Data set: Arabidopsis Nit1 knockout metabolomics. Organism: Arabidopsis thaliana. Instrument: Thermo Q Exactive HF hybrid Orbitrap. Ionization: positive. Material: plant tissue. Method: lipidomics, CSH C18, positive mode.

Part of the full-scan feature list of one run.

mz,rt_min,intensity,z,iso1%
344.0535,0.45,2.0e6,1,16
517.2034,0.45,1.8e6,1,24
610.2137,0.45,1.7e6,1,27
829.2324,0.45,1.4e6,-,-
561.3060,0.45,1.3e6,1,22
371.1469,0.45,1.2e6,-,-
191.1432,0.45,1.2e6,-,-
389.1576,0.45,1.2e6,1,23
387.2019,0.45,1.1e6,1,17
209.1539,0.45,1.0e6,-,-
439.1370,0.45,8.9e5,-,-
371.2067,0.45,7.8e5,-,-
191.0817,0.45,7.7e5,-,-
808.3034,0.45,7.7e5,1,40
406.2079,0.45,6.7e5,-,-
404.1920,0.45,6.4e5,-,-
180.1021,0.45,5.7e5,-,-
575.2838,0.45,5.5e5,-,-
213.0908,0.45,5.4e5,-,-
205.0974,0.45,5.3e5,-,-
423.1420,0.45,5.3e5,-,-
164.0708,0.45,5.1e5,-,-
577.1830,0.45,5.0e5,-,-
593.1868,0.45,4.9e5,-,-
437.1213,0.45,4.8e5,-,-
317.1009,0.45,4.8e5,-,-
427.1370,0.45,4.6e5,-,-
180.0691,0.45,4.5e5,-,-
345.1318,0.45,4.3e5,-,-
568.3252,0.45,4.2e5,-,-
301.1053,0.45,4.1e5,-,-
241.0839,0.45,4.0e5,-,-
358.1494,0.45,3.7e5,-,-
306.0976,0.45,3.7e5,-,-
385.1267,0.45,3.7e5,-,-
573.2690,0.45,3.6e5,-,-
326.2175,0.45,3.6e5,-,-
535.1811,0.45,3.5e5,-,-
266.1502,0.45,3.4e5,-,-
380.1923,0.45,3.4e5,-,-
455.1680,0.45,3.4e5,-,-
144.1748,0.45,3.3e5,-,-
299.0896,0.45,3.3e5,-,-
170.1177,0.45,3.3e5,-,-
291.1740,0.45,3.2e5,-,-
363.1422,0.45,3.2e5,-,-
269.0787,0.45,3.1e5,-,-
207.1382,0.46,3.7e6,1,14
335.1604,0.46,3.3e6,1,17
464.2131,0.46,2.8e6,1,22
133.0762,0.46,2.8e6,-,-
164.0200,0.46,1.7e6,-,-
188.1106,0.46,1.6e6,-,-
172.1333,0.46,1.6e6,-,-
432.2596,0.46,1.3e6,1,20
409.1838,0.46,1.3e6,1,24
504.2808,0.46,1.3e6,1,20
302.1601,0.46,1.2e6,-,-
285.1102,0.46,1.2e6,-,-
229.1438,0.46,1.2e6,-,-
239.0917,0.46,1.2e6,-,-
225.1487,0.46,1.1e6,-,-
209.1175,0.46,9.0e5,-,-
543.3146,0.46,8.9e5,-,-
182.0814,0.46,8.8e5,-,-
638.2452,0.46,8.5e5,1,36
503.3219,0.46,8.4e5,-,-
133.1013,0.46,8.4e5,-,-
298.0971,0.46,8.2e5,-,-
183.1018,0.46,7.8e5,-,-
231.1228,0.46,7.2e5,-,-
542.2369,0.46,6.6e5,-,-
538.1330,0.46,6.4e5,-,-
264.1808,0.46,6.4e5,-,-
192.0657,0.46,6.1e5,-,-
365.1711,0.46,6.1e5,-,-
137.0963,0.46,5.9e5,-,-
351.1554,0.46,5.8e5,-,-
416.2645,0.46,5.7e5,-,-
323.2585,0.46,5.7e5,-,-
321.1448,0.46,5.5e5,-,-
237.1120,0.46,5.5e5,-,-
427.1742,0.46,5.4e5,-,-
323.1241,0.46,5.4e5,-,-
305.2478,0.46,5.2e5,-,-
566.3094,0.46,5.1e5,-,-
557.2732,0.46,4.9e5,-,-
333.1317,0.46,4.6e5,-,-
189.1276,0.46,4.5e5,-,-
298.1864,0.46,4.3e5,-,-
418.2076,0.46,4.2e5,-,-
215.1280,0.46,4.1e5,-,-
350.2180,0.46,3.9e5,-,-
193.1438,0.46,3.9e5,-,-
316.2123,0.46,3.6e5,-,-
368.1921,0.46,3.5e5,-,-
151.1119,0.46,3.4e5,-,-
135.1170,0.46,3.3e5,-,-
341.2690,0.46,3.3e5,-,-
225.1122,0.46,3.2e5,-,-
257.1023,0.46,3.1e5,-,-
235.1807,0.46,1.4e6,-,-
279.0633,0.46,1.1e6,-,-
374.0641,0.46,1.1e6,-,-
336.1078,0.46,7.1e5,-,-
167.1069,0.46,6.1e5,-,-
381.1661,0.46,5.6e5,-,-
215.9916,0.46,5.6e5,-,-
438.2339,0.46,5.3e5,-,-
292.2122,0.46,4.8e5,-,-
241.1436,0.46,4.6e5,-,-
272.1495,0.46,4.0e5,-,-
198.1490,0.46,3.9e5,-,-
214.0742,0.46,3.9e5,-,-
328.1758,0.46,3.5e5,-,-
240.0822,0.46,3.3e5,-,-
596.3571,0.46,3.2e5,-,-
223.0935,0.47,3.1e6,-,-
258.1339,0.47,1.9e6,-,-
286.1653,0.47,1.3e6,-,-
179.0349,0.47,6.5e5,-,-
242.1392,0.47,3.8e5,-,-
314.1601,0.47,3.7e5,-,-
268.1549,0.47,3.3e5,-,-
242.1753,0.48,2.8e6,1,17
212.1649,0.48,2.6e6,-,-
236.1132,0.48,2.4e6,-,-
230.1754,0.48,2.1e6,-,-
203.1215,0.48,1.7e6,-,-
277.0840,0.48,1.4e6,-,-
251.1856,0.48,1.3e6,-,-
149.1175,0.48,1.2e6,-,-
179.1069,0.48,8.2e5,-,-
212.0921,0.48,7.6e5,-,-
443.1682,0.48,6.2e5,-,-
298.1652,0.48,5.0e5,-,-
243.1594,0.48,4.7e5,-,-
236.0921,0.48,4.7e5,-,-
299.1258,0.48,4.3e5,-,-
251.1280,0.48,4.0e5,-,-
218.1211,0.48,3.9e5,-,-
300.1810,0.48,3.9e5,-,-
372.2020,0.48,3.5e5,-,-
221.1175,0.48,3.5e5,-,-
278.1965,0.48,3.2e5,-,-
283.1538,0.48,3.2e5,-,-
284.1859,0.48,2.3e6,1,15
256.1546,0.48,2.0e6,1,15
200.1647,0.48,1.3e6,1,12
217.1073,0.48,1.1e6,-,-
152.0708,0.48,8.3e5,-,-
159.0653,0.48,7.5e5,-,-
180.0657,0.48,7.1e5,-,-
270.1704,0.48,4.9e5,-,-
235.0735,0.48,4.5e5,-,-
312.1808,0.48,4.2e5,-,-
253.1437,0.48,4.1e5,-,-
234.1338,0.48,3.4e5,-,-
209.2015,0.49,2.8e6,1,15
261.2539,0.49,1.0e6,-,-
327.1208,0.49,4.9e5,-,-
144.9823,0.49,4.9e5,-,-
326.1965,0.49,4.6e5,-,-
267.1596,0.49,3.3e5,-,-
298.2017,0.49,3.2e5,-,-
340.2123,0.49,3.2e5,-,-
181.1225,0.50,1.3e6,1,11
183.0783,0.50,8.2e5,-,-
168.1021,0.50,7.6e5,-,-
282.1703,0.50,4.7e5,-,-
306.1915,0.50,4.4e5,-,-
309.2276,0.50,4.3e5,-,-
181.1589,0.50,4.0e5,-,-
289.2489,0.50,3.2e6,-,-
207.1594,0.50,1.9e6,-,-
282.1470,0.50,6.5e5,-,-
224.1859,0.50,6.1e5,-,-
206.0672,0.50,5.1e5,-,-
180.1597,0.50,4.8e5,-,-
291.1957,0.50,4.3e5,-,-
265.1437,0.50,4.2e5,-,-
266.1733,0.50,4.1e5,-,-
273.1852,0.50,3.8e5,-,-
180.1749,0.50,3.2e5,-,-
246.1703,0.51,9.2e5,-,-
154.1228,0.51,9.0e5,-,-
211.1333,0.51,6.9e5,-,-
214.9175,0.51,5.6e5,-,-
274.2017,0.51,3.6e5,-,-
209.1541,0.51,3.6e5,-,-
191.1433,0.51,3.3e5,-,-
227.1281,0.52,1.8e6,1,12
214.1798,0.52,1.7e6,1,12
195.1020,0.52,1.0e6,-,-
237.1487,0.52,8.1e5,1,13
275.2697,0.52,7.0e5,-,-
243.2071,0.52,5.9e5,-,-
302.2329,0.52,5.1e5,-,-
681.4018,0.52,4.7e5,1,35
310.2016,0.52,3.7e5,1,12
259.2383,0.52,3.2e5,-,-
290.1965,0.52,3.2e5,-,-
278.1602,0.53,7.1e5,-,-
160.0759,0.53,6.6e5,-,-
649.4111,0.53,3.7e5,-,-
312.2172,0.53,3.6e5,-,-
220.0827,0.54,3.5e6,1,8
225.1964,0.54,3.5e6,1,13
158.0966,0.54,2.9e6,-,-
223.1332,0.54,6.5e5,-,-
270.2543,0.54,6.3e5,-,-
336.2021,0.54,3.6e5,-,-
130.0653,0.54,3.5e5,-,-
665.4060,0.54,3.6e6,1,44
255.9444,0.54,5.4e5,-,-
256.1700,0.54,5.4e5,-,-
258.2069,0.54,3.8e5,-,-
250.1781,0.56,3.2e6,1,15
266.1521,0.56,3.0e6,1,18
211.1697,0.56,9.1e5,1,13
193.1590,0.56,9.0e5,1,14
292.2639,0.56,7.5e5,-,-
175.1484,0.56,4.9e5,-,-
257.1684,0.56,4.1e5,-,-
272.2335,0.56,3.3e5,-,-
187.1266,0.57,3.5e6,1,12
173.1651,0.57,1.0e6,-,-
407.2586,0.57,6.2e5,1,33
299.2009,0.57,5.3e5,2,39
244.2276,0.57,4.1e5,-,-
233.1750,0.57,3.3e5,-,-
292.1758,0.57,1.7e6,1,12
340.2487,0.57,7.6e5,1,20
263.1646,0.57,4.6e5,-,-
215.1276,0.57,3.8e5,-,-
321.2037,0.57,3.3e5,-,-
320.2071,0.57,3.3e5,-,-
244.1912,0.58,5.5e5,-,-
368.2801,0.58,4.7e5,1,21
481.2778,0.58,4.3e5,-,-
441.2851,0.58,3.1e5,-,-
291.1958,0.59,1.9e6,1,17
279.0937,0.59,1.3e6,1,21
336.2536,0.59,5.6e5,-,-
337.1988,0.59,3.7e5,-,-
181.1225,0.60,2.3e6,1,13
272.2224,0.60,7.4e5,-,-
254.2117,0.60,4.4e5,-,-
307.2060,0.60,4.4e5,-,-
199.1330,0.60,4.0e5,-,-
282.9053,0.60,4.0e5,-,-
192.1385,0.61,6.4e5,-,-
343.2959,0.62,5.7e5,-,-
179.0639,0.62,4.5e5,-,-
229.0687,0.62,3.4e5,-,-
317.2114,0.63,4.0e5,-,-
232.9285,0.64,3.2e5,-,-
275.2009,0.65,3.6e6,1,20
340.2487,0.65,3.5e6,1,18
368.2799,0.65,2.0e6,1,24
257.1903,0.65,1.9e6,1,16
345.2041,0.65,7.2e5,1,18
158.1541,0.65,7.1e5,-,-
329.0054,0.65,6.7e5,-,-
327.0084,0.65,6.5e5,-,-
361.1778,0.65,6.5e5,1,19
305.2113,0.65,4.0e5,-,-
323.2220,0.65,3.2e5,-,-
1049.3265,0.65,2.0e6,1,19
225.1963,0.65,2.0e6,1,13
1048.8252,0.65,7.1e5,-,-
1049.0764,0.66,1.6e6,2,116
1049.8275,0.66,1.3e6,1,8
214.1020,0.67,1.0e6,-,-
1052.8300,0.67,4.6e5,2,72
1052.5804,0.67,3.3e5,2,187
163.1330,0.68,1.3e6,-,-
453.1681,0.68,1.1e6,1,30
271.1444,0.68,1.1e6,-,-
271.1696,0.68,8.6e5,-,-
502.3170,0.68,5.4e5,-,-
419.2408,0.68,3.3e5,-,-
437.1940,0.69,8.9e5,1,30
261.1812,0.69,5.5e5,-,-
172.1698,0.69,3.9e5,-,-
275.2009,0.71,6.9e5,-,-
256.2275,0.71,5.7e5,-,-
428.3851,0.72,1.4e6,-,-
363.2623,0.72,7.0e5,-,-
216.1958,0.72,3.2e5,-,-
1045.3280,0.73,1.7e6,-,-
343.2271,0.73,1.4e6,1,25
1045.0773,0.73,1.1e6,2,137
1045.8293,0.73,9.8e5,-,-
125.9864,0.73,5.9e5,-,-
442.4009,0.73,4.8e5,-,-
1049.0796,0.73,4.8e5,-,-
1044.8262,0.73,4.7e5,-,-
1048.8304,0.73,4.0e5,2,67
214.2523,0.74,1.4e6,1,19
437.1939,0.74,5.5e5,-,-
509.2728,0.75,1.5e6,-,-
372.2748,0.75,7.9e5,-,-
277.1802,0.75,7.0e5,-,-
295.1908,0.75,4.6e5,-,-
690.4350,0.75,1.6e6,1,35
293.2114,0.75,1.4e6,-,-
181.1224,0.75,1.3e6,1,9
688.4202,0.75,7.8e5,-,-
478.3897,0.75,7.4e5,-,-
283.2058,0.75,6.6e5,-,-
365.2479,0.75,6.1e5,-,-
338.2691,0.75,5.7e5,-,-
615.4053,0.75,5.4e5,1,43
451.2849,0.75,5.3e5,-,-
633.4154,0.75,5.1e5,1,42
219.1745,0.75,4.0e5,-,-
435.2899,0.75,3.7e5,1,37
316.2849,0.75,3.6e5,-,-
649.4118,0.75,3.6e5,1,39
149.0236,0.76,3.1e6,-,-
213.1492,0.76,1.9e6,-,-
376.3062,0.76,9.0e5,-,-
350.2547,0.77,7.1e5,1,18
125.9864,0.78,5.4e5,-,-
331.2173,0.81,4.3e5,1,27
220.9347,0.82,5.8e5,-,-
293.2114,0.83,4.5e5,1,19
519.3286,0.85,3.4e5,-,-
599.4105,0.88,2.8e6,1,45
373.2531,0.89,9.8e5,1,27
221.1175,0.89,9.3e5,-,-
391.2637,0.89,8.6e5,1,26
322.2381,0.89,7.8e5,1,18
279.1019,0.89,6.6e5,1,25
277.1803,0.89,5.6e5,1,16
294.2069,0.89,5.4e5,-,-
370.2017,0.89,3.5e5,-,-
518.3249,0.90,1.0e6,-,-
307.2273,0.93,3.8e5,1,26
141.0006,0.94,2.7e6,-,-
316.2851,0.94,1.1e6,1,20
309.2217,0.94,5.8e5,1,25
287.2008,0.94,4.0e5,-,-
327.2323,0.96,1.7e6,1,22
316.2276,0.97,5.3e5,1,22
304.3004,0.98,1.0e6,1,26
294.2068,0.99,6.0e5,1,18
268.2638,1.00,3.6e6,1,17
480.3538,1.02,4.0e5,1,37
422.3745,1.03,8.9e5,1,28
692.4508,1.03,3.6e5,1,41
163.1330,1.04,1.4e6,-,-
267.1728,1.05,8.3e5,1,14
520.3405,1.05,2.5e6,1,29
367.2459,1.05,5.6e5,1,23
537.3043,1.06,4.2e5,1,30
383.2585,1.08,9.2e5,1,27
478.2934,1.08,4.8e5,1,24
599.4104,1.11,3.6e6,1,43
335.1258,1.11,1.4e6,1,19
288.9223,1.11,4.1e5,-,-
567.2937,1.11,3.7e5,1,35
340.2828,1.12,8.4e5,1,23
537.3041,1.14,4.1e5,1,32
792.4905,1.15,3.7e6,1,46
520.3405,1.15,2.2e6,1,29
268.1941,1.15,1.7e6,-,-
613.4107,1.15,1.2e6,1,46
466.2935,1.15,9.9e5,1,28
820.5219,1.15,9.0e5,1,56
184.0998,1.15,5.8e5,1,16
775.4641,1.15,4.0e5,1,45
478.2933,1.17,4.4e5,1,31
399.2511,1.20,1.6e6,1,21
397.2931,1.20,1.1e6,1,24
357.3005,1.20,6.5e5,1,24
420.3690,1.20,3.3e5,-,-
317.1153,1.20,1.4e6,1,19
366.2643,1.20,1.1e6,1,24
579.2935,1.20,9.6e5,1,38
323.1971,1.20,3.8e5,-,-
674.4404,1.22,3.8e6,1,40
295.2273,1.23,3.2e5,-,-
292.2849,1.23,1.9e6,1,19
308.2798,1.23,1.5e6,1,14
291.2534,1.23,9.2e5,1,19
269.2090,1.23,8.8e5,1,16
383.2586,1.24,5.7e5,1,28
677.3729,1.25,3.6e5,-,-
572.2283,1.25,3.2e5,1,23
488.2754,1.26,2.5e6,1,24
390.3219,1.26,2.4e6,1,22
355.2847,1.26,2.1e6,1,22
373.2952,1.26,1.8e6,1,22
510.2574,1.26,9.8e5,1,26
411.2513,1.26,6.0e5,1,20
417.3342,1.26,4.4e5,1,29
615.4054,1.26,4.4e5,1,44
815.4568,1.26,3.9e5,1,45
